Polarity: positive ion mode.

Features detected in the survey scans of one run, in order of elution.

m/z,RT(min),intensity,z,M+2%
740.487,15.56,3.1e1,-,-
436.293,15.56,2.9e1,-,-
648.404,15.56,2.8e1,-,-
435.284,15.57,8.7e1,-,-
665.397,15.57,6.4e1,-,-
365.314,15.57,5.7e1,1,-
632.400,15.57,5.2e1,-,-
689.406,15.57,4.8e1,-,-
452.278,15.57,4.3e1,-,-
747.438,15.57,3.9e1,-,-
417.241,15.57,3.8e1,-,-
354.329,15.57,3.8e1,-,-
616.405,15.58,9.6e1,-,-
649.408,15.58,8.3e1,1,-
451.277,15.58,7.8e1,-,-
574.374,15.58,6.5e1,-,-
519.366,15.58,5.7e1,-,-
775.516,15.58,5.2e1,-,-
467.281,15.58,4.4e1,-,-
333.201,15.58,3.4e1,-,-
497.292,15.58,2.5e1,-,-
505.178,15.58,4.4e1,-,-
693.424,15.58,4.4e1,-,-
672.421,15.58,4.4e1,-,-
315.189,15.58,3.7e1,-,-
467.275,15.58,3.7e1,-,-
722.452,15.58,3.3e1,-,-
713.422,15.58,3.1e1,-,-
531.387,15.58,2.9e1,-,-
270.275,15.58,2.8e1,-,-
732.547,15.58,2.8e1,-,-
188.960,15.58,2.8e1,-,-
163.110,15.58,2.4e1,-,-
734.432,15.59,3.5e1,-,-
961.572,15.59,2.5e1,-,-
701.414,15.59,2.5e1,-,-
384.327,15.60,6.4e1,-,-
583.421,15.60,3.2e1,-,-
354.335,15.60,3.0e1,-,-
748.460,15.60,2.4e1,-,-
338.275,15.61,7.9e1,-,-
804.544,15.61,6.4e1,-,-
391.279,15.61,5.4e1,1,-
338.338,15.61,4.5e1,-,-
607.288,15.61,4.2e1,-,-
575.408,15.61,3.7e1,-,-
590.468,15.61,2.8e1,-,-
139.988,15.61,2.7e1,-,-
780.546,15.61,2.5e1,-,-
885.439,15.62,3.7e1,-,-
883.448,15.62,3.1e1,-,-
733.445,15.63,7.1e1,-,-
693.415,15.63,6.0e1,-,-
725.409,15.63,6.0e1,-,-
472.245,15.63,5.8e1,-,-
822.593,15.63,5.7e1,-,-
489.347,15.63,3.9e1,-,-
720.446,15.63,3.8e1,-,-
757.431,15.63,2.8e1,-,-
384.335,15.64,6.8e1,-,-
728.454,15.64,5.6e1,-,-
597.478,15.64,5.5e1,-,-
722.469,15.64,4.7e1,-,-
417.232,15.64,4.4e1,2,-
571.450,15.64,3.5e1,-,-
706.433,15.64,2.4e1,-,-
621.266,15.64,8.9e1,-,-
963.602,15.64,5.1e1,1,-
688.453,15.64,4.2e1,-,-
335.255,15.64,3.8e1,-,-
686.439,15.64,3.7e1,-,-
823.611,15.64,2.7e1,-,-
807.488,15.65,4.1e1,-,-
803.505,15.65,4.0e1,-,-
927.237,15.65,2.7e1,-,-
752.471,15.65,2.6e1,-,-
182.192,15.65,2.5e1,-,-
371.310,15.65,2.3e1,-,-
668.280,15.66,9.5e1,-,-
731.438,15.66,8.7e1,-,-
177.052,15.66,5.9e1,-,-
282.275,15.66,5.3e1,-,-
765.435,15.66,5.1e1,-,-
736.474,15.66,3.6e1,-,-
491.361,15.66,2.7e1,-,-
671.385,15.66,2.7e1,-,-
745.439,15.66,2.6e1,-,-
731.430,15.67,8.1e1,-,-
617.509,15.67,7.0e1,-,-
365.315,15.67,6.7e1,-,-
620.261,15.67,5.1e1,-,-
190.958,15.67,3.8e1,-,-
622.277,15.67,3.5e1,-,-
692.402,15.67,3.4e1,-,-
279.152,15.67,2.4e1,-,-
730.513,15.68,5.8e1,-,-
102.074,15.68,3.6e1,-,-
691.412,15.69,7.0e1,-,-
262.251,15.69,3.9e1,-,-
494.327,15.69,2.6e1,-,-
